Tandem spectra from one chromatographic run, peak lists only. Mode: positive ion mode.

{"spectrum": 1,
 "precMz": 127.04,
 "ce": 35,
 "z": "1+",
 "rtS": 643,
 "peak_list": [[126.54, 100]]}

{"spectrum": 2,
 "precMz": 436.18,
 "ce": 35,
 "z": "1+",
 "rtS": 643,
 "peak_list": [[238.74, 4], [256.48, 6], [258.51, 6], [268.65, 4], [286.21, 3], [294.58, 100], [311.79, 2], [390.65, 15], [417.30, 4], [418.21, 26]]}

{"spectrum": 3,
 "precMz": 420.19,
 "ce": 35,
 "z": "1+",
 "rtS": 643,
 "peak_list": [[239.87, 9], [240.72, 50], [270.35, 28], [294.54, 100], [402.30, 82]]}

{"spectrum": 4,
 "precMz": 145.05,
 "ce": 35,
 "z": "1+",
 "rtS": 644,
 "peak_list": [[144.64, 100]]}

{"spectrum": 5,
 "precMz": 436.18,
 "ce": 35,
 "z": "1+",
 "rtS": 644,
 "peak_list": [[238.62, 6], [256.59, 5], [258.68, 5], [268.66, 4], [286.54, 3], [293.99, 8], [294.65, 100], [390.66, 10], [418.16, 28], [436.51, 2]]}

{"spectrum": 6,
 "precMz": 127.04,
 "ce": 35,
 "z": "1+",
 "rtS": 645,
 "peak_list": [[126.51, 100]]}

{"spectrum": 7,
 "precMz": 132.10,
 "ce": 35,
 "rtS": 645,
 "peak_list": [[131.69, 100]]}

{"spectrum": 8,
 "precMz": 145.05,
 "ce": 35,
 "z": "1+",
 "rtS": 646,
 "peak_list": [[143.05, 1], [144.69, 100]]}

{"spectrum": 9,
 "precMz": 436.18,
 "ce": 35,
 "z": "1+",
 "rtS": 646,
 "peak_list": [[238.69, 7], [256.33, 7], [258.65, 5], [268.69, 4], [286.65, 3], [294.61, 100], [311.78, 2], [390.71, 7], [417.67, 7], [418.32, 19]]}

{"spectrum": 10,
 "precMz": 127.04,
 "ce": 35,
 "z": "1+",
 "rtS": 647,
 "peak_list": [[126.47, 100]]}

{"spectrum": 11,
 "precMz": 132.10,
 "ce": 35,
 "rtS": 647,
 "peak_list": [[131.67, 100]]}

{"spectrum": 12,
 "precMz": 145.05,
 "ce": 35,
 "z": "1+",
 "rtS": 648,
 "peak_list": [[144.67, 100]]}

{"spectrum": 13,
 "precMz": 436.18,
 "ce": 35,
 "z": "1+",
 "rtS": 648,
 "peak_list": [[238.64, 4], [256.56, 5], [258.59, 6], [268.73, 4], [286.52, 3], [294.54, 100], [311.71, 2], [390.72, 8], [417.43, 4], [418.22, 25]]}

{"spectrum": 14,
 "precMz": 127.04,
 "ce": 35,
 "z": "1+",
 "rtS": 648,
 "peak_list": [[126.63, 100]]}

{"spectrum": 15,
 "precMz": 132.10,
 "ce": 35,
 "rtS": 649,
 "peak_list": [[131.56, 100]]}

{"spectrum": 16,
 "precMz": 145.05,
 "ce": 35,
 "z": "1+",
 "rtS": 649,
 "peak_list": [[126.01, 100]]}

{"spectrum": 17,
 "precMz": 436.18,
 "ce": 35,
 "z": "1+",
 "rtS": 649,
 "peak_list": [[238.58, 6], [256.36, 6], [258.47, 5], [268.64, 4], [286.33, 4], [294.55, 100], [390.75, 8], [417.50, 6], [418.33, 23], [436.48, 4]]}

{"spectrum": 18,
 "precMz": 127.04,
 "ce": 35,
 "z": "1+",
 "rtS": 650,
 "peak_list": [[126.62, 100]]}

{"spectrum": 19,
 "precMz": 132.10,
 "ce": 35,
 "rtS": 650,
 "peak_list": [[131.58, 100]]}

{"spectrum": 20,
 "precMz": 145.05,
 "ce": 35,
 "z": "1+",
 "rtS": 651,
 "peak_list": [[144.67, 100]]}

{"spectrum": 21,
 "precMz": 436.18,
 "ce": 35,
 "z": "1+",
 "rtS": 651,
 "peak_list": [[238.65, 6], [256.39, 7], [258.13, 2], [258.75, 3], [268.53, 4], [286.41, 5], [294.56, 100], [390.77, 11], [417.28, 4], [418.32, 24]]}

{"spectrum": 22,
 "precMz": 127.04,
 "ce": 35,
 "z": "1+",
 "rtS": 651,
 "peak_list": [[114.90, 100]]}

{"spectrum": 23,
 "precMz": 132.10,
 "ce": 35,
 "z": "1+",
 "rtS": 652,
 "peak_list": [[131.53, 100], [132.54, 1]]}

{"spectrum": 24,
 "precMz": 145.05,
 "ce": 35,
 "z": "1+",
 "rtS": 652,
 "peak_list": [[144.51, 100]]}

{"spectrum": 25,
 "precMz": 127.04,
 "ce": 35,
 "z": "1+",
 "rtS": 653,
 "peak_list": [[125.03, 100]]}

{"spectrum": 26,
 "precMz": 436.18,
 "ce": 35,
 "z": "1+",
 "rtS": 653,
 "peak_list": [[238.62, 6], [255.99, 2], [256.65, 6], [258.43, 3], [268.67, 3], [286.36, 3], [294.57, 100], [390.57, 24], [417.20, 1], [418.21, 34]]}

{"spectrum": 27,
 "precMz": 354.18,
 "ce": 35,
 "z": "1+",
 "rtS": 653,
 "peak_list": [[174.56, 100], [191.65, 6], [282.73, 3], [318.14, 1], [318.77, 3], [335.01, 1], [335.74, 9], [336.49, 38], [354.50, 5]]}

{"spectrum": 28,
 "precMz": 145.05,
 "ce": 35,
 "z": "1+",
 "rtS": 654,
 "peak_list": [[144.54, 100]]}

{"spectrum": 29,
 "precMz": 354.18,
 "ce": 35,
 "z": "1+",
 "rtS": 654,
 "peak_list": [[174.61, 100], [191.75, 5], [282.83, 4], [334.91, 1], [336.40, 40], [354.47, 6]]}

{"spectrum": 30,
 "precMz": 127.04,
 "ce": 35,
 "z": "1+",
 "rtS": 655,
 "peak_list": [[126.51, 100], [127.53, 1]]}

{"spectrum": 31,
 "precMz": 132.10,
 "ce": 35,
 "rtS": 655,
 "peak_list": [[131.60, 100]]}

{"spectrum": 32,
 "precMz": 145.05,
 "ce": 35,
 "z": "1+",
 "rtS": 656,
 "peak_list": [[144.68, 100]]}

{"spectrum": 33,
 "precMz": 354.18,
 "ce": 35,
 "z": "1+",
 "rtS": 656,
 "peak_list": [[174.68, 100], [191.65, 4], [282.69, 3], [335.66, 7], [336.53, 35]]}

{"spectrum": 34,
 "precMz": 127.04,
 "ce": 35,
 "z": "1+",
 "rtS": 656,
 "peak_list": [[126.51, 100]]}

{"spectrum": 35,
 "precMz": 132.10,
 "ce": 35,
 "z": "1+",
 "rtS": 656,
 "peak_list": [[131.61, 100]]}

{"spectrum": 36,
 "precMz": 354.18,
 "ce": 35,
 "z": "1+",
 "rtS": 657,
 "peak_list": [[174.59, 100], [191.70, 4], [282.73, 1], [318.68, 2], [335.65, 8], [336.42, 37]]}

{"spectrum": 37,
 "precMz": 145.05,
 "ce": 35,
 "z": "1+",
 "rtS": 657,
 "peak_list": [[144.55, 100]]}

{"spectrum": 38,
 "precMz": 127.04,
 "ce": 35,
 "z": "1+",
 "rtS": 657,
 "peak_list": [[126.62, 100]]}

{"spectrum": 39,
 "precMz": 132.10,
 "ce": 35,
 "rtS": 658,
 "peak_list": [[131.55, 100], [132.59, 2]]}

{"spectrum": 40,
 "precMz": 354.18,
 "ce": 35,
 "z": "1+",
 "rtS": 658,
 "peak_list": [[174.58, 100], [282.75, 2], [335.90, 13], [336.60, 28]]}

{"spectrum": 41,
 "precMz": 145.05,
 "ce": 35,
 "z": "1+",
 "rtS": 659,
 "peak_list": [[144.68, 100]]}

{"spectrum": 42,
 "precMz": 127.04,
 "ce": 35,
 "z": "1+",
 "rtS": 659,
 "peak_list": [[126.51, 100]]}

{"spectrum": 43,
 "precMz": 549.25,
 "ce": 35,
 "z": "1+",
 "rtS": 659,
 "peak_list": [[206.65, 20], [224.55, 5], [367.84, 2], [368.56, 5], [386.38, 100], [529.11, 3], [529.77, 2], [530.38, 19], [549.53, 1]]}

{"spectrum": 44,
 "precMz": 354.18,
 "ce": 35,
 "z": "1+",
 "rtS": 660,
 "peak_list": [[174.60, 100], [282.76, 2], [335.01, 2], [335.93, 14], [336.59, 27]]}

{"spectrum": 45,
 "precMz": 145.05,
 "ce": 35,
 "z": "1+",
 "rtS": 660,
 "peak_list": [[126.85, 100]]}

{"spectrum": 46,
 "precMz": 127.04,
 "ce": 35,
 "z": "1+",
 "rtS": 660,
 "peak_list": [[126.62, 100]]}

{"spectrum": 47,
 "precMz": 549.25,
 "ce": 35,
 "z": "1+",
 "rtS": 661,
 "peak_list": [[206.65, 25], [224.50, 6], [367.83, 2], [368.61, 6], [385.92, 22], [386.57, 100], [528.70, 1], [529.61, 3], [530.40, 26]]}

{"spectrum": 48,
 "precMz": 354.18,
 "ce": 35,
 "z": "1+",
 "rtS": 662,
 "peak_list": [[174.57, 100], [282.77, 2], [318.78, 1], [334.91, 2], [336.36, 38]]}

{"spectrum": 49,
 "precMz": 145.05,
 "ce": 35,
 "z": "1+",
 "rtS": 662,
 "peak_list": [[144.63, 100]]}

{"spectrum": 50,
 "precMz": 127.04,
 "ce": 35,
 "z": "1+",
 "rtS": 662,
 "peak_list": [[126.52, 100]]}

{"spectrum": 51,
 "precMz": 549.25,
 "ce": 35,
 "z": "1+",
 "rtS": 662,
 "peak_list": [[206.71, 23], [224.57, 4], [367.92, 3], [368.64, 7], [386.39, 100], [529.83, 9], [530.52, 17]]}

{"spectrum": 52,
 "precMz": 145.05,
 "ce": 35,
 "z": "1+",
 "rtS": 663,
 "peak_list": [[144.67, 100]]}

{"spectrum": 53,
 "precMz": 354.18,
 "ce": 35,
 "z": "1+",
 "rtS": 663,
 "peak_list": [[174.66, 100], [318.80, 1], [335.70, 9], [336.56, 32]]}

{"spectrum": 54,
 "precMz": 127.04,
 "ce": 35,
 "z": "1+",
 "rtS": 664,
 "peak_list": [[126.53, 100]]}

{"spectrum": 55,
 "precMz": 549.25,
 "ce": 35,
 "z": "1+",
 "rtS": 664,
 "peak_list": [[188.75, 1], [206.73, 19], [223.94, 2], [224.58, 4], [367.90, 3], [368.67, 6], [386.51, 100], [512.51, 1], [529.20, 2], [530.34, 18]]}

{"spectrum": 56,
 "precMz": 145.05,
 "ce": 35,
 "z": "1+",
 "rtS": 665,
 "peak_list": [[133.90, 100]]}

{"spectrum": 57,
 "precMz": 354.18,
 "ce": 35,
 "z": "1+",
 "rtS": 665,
 "peak_list": [[174.65, 100], [282.71, 1], [335.64, 10], [336.47, 40]]}

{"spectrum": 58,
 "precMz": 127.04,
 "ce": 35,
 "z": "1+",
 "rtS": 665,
 "peak_list": [[124.98, 100]]}

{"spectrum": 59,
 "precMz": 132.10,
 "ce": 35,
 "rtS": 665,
 "peak_list": [[103.93, 46], [129.89, 100]]}

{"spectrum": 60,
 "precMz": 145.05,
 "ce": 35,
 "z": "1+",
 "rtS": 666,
 "peak_list": [[84.12, 100]]}

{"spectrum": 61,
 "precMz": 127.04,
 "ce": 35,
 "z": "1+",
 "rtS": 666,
 "peak_list": [[126.57, 100]]}

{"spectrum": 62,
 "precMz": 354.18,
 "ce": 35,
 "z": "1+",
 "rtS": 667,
 "peak_list": [[174.61, 100], [334.66, 2], [335.73, 13], [336.52, 37], [354.51, 10]]}

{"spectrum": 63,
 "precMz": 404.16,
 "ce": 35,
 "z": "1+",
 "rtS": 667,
 "peak_list": [[179.64, 7], [206.65, 2], [224.52, 100], [241.02, 1], [241.64, 3], [358.51, 1], [368.81, 1], [385.11, 3], [386.10, 45]]}

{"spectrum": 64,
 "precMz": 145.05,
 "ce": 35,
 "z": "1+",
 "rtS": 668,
 "peak_list": [[98.90, 100]]}

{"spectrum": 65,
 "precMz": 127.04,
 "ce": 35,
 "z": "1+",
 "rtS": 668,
 "peak_list": [[126.66, 100]]}

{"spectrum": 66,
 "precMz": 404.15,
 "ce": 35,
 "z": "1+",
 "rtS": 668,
 "peak_list": [[179.64, 9], [206.61, 2], [224.54, 100], [240.88, 1], [241.56, 4], [385.16, 4], [386.11, 40]]}

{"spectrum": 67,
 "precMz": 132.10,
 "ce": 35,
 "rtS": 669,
 "peak_list": [[131.63, 100]]}

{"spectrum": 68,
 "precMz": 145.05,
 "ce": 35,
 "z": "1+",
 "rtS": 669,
 "peak_list": [[84.92, 100]]}

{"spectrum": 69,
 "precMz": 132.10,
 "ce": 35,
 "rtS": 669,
 "peak_list": [[131.62, 100]]}

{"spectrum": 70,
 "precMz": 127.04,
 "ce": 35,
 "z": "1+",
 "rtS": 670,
 "peak_list": [[126.52, 100]]}

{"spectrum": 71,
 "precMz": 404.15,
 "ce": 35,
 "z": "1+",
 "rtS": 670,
 "peak_list": [[179.65, 8], [206.56, 2], [224.59, 100], [241.41, 4], [385.18, 4], [386.23, 42]]}

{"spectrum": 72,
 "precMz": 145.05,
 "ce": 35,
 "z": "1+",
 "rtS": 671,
 "peak_list": [[125.93, 15], [142.97, 100]]}

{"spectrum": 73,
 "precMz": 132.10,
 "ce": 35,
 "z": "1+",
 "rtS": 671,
 "peak_list": [[131.62, 100]]}

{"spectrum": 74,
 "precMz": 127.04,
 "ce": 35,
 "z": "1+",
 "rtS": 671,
 "peak_list": [[126.66, 100]]}

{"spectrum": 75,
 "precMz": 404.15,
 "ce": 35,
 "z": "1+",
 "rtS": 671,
 "peak_list": [[179.61, 7], [206.68, 2], [224.58, 100], [241.51, 4], [368.53, 2], [384.51, 3], [385.44, 8], [386.17, 33]]}

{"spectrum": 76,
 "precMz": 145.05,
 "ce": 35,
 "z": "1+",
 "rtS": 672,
 "peak_list": [[144.68, 100]]}

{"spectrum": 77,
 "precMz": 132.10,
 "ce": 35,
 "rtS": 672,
 "peak_list": [[131.58, 100]]}

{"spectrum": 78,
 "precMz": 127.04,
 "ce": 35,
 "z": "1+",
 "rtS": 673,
 "peak_list": [[126.62, 100]]}

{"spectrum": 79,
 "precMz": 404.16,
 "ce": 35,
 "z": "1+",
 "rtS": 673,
 "peak_list": [[179.60, 6], [206.69, 2], [224.66, 100], [241.41, 5], [340.73, 1], [358.54, 1], [368.56, 1], [384.12, 1], [385.12, 5], [386.22, 41]]}

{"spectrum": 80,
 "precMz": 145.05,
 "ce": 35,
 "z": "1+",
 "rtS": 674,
 "peak_list": [[144.66, 100]]}

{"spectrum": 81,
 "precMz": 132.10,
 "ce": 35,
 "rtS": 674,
 "peak_list": [[131.61, 100]]}

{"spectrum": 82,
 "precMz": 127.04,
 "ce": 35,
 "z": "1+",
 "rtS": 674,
 "peak_list": [[126.61, 100]]}

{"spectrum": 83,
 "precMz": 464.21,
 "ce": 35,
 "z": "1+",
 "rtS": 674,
 "peak_list": [[284.57, 100], [324.01, 3], [324.66, 26], [445.22, 3], [446.35, 21]]}

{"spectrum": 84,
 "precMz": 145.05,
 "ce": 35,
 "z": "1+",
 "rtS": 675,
 "peak_list": [[144.63, 100]]}

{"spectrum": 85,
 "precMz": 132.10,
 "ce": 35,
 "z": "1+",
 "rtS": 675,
 "peak_list": [[131.62, 100]]}

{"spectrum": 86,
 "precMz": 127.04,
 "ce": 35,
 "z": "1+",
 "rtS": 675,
 "peak_list": [[108.86, 100]]}

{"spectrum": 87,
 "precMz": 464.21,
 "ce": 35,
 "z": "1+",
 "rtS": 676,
 "peak_list": [[284.58, 100], [324.54, 29], [445.67, 4], [446.38, 18]]}

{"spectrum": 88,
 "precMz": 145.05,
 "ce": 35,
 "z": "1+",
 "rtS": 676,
 "peak_list": [[144.64, 100]]}

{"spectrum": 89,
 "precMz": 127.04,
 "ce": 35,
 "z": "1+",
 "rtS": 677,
 "peak_list": [[126.65, 100]]}

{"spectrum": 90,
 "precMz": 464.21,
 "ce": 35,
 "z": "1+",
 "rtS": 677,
 "peak_list": [[284.58, 100], [324.53, 26], [445.89, 9], [446.50, 12]]}

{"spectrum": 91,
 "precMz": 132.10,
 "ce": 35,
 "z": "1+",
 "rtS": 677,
 "peak_list": [[131.59, 100]]}

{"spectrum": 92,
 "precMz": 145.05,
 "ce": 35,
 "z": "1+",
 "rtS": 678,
 "peak_list": [[134.06, 100]]}

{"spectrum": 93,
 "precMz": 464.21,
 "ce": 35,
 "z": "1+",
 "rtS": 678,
 "peak_list": [[284.56, 100], [324.59, 29], [445.38, 2], [446.30, 21]]}

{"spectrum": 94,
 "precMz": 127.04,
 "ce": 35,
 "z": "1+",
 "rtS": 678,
 "peak_list": [[126.50, 100]]}

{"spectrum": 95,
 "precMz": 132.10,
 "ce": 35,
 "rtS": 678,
 "peak_list": [[131.60, 100]]}

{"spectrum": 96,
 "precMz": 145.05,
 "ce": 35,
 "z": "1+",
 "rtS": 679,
 "peak_list": [[144.65, 100]]}

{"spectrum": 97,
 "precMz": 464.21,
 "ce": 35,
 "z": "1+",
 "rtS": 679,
 "peak_list": [[162.56, 3], [230.75, 1], [284.58, 100], [324.60, 29], [445.80, 7], [446.42, 13]]}

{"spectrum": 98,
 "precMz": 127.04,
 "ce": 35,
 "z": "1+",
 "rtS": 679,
 "peak_list": [[126.64, 100]]}

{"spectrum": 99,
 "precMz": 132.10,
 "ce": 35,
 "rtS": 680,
 "peak_list": [[121.95, 100]]}

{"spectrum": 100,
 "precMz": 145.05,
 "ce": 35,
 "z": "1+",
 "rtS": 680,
 "peak_list": [[144.59, 100]]}

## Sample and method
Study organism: Solanum lycopersicum
Instrument: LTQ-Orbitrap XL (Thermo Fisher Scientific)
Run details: tissue: fruit; ecotype: Micro-Tom; cultivar: Micro-Tom; dev stage: stage 4 fruit; organism: Solanum lycopersicum
Project: Comparison of tomato fruit metabolites among fruit maturation
Repository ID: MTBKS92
